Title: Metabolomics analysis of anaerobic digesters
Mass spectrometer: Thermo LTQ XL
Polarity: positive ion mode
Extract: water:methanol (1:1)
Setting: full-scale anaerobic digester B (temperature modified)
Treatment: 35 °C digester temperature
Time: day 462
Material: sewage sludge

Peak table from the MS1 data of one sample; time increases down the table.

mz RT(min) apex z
80.948 3.85 9.0e3 -
206.024 3.85 8.9e3 -
496.420 3.85 8.7e3 -
103.955 3.85 8.3e3 -
64.015 3.86 3.3e5 -
274.279 3.91 2.3e4 -
99.055 3.91 9.2e3 -
126.066 3.92 4.1e4 -
165.113 3.92 9.3e3 -
286.120 3.94 1.2e4 -
118.086 3.95 1.9e4 -
286.107 3.95 1.1e4 -
88.075 3.97 2.8e5 -
242.113 3.99 3.2e4 -
244.190 4.00 4.5e4 -
226.180 4.00 1.4e4 -
96.921 4.00 1.0e4 -
59.060 4.05 2.7e5 -
83.060 4.05 2.4e4 -
113.045 4.05 9.0e3 -
330.336 4.06 1.7e4 -
266.088 4.06 1.1e4 -
274.267 4.09 1.7e4 -
111.066 4.12 1.8e4 -
189.123 4.14 9.1e3 -
187.144 4.16 1.4e4 -
356.352 4.16 9.3e3 -
88.075 4.17 2.9e5 -
59.060 4.17 2.7e5 -
61.047 4.17 8.0e3 -
60.044 4.22 4.0e5 -
370.295 4.22 3.0e4 -
268.097 4.22 1.7e4 1
165.113 4.22 1.3e4 -
112.896 4.22 8.4e3 -
213.054 4.22 8.1e3 -
168.933 4.25 8.7e3 -
60.044 4.28 3.1e5 -
151.096 4.28 1.5e4 -
274.267 4.29 1.5e4 -
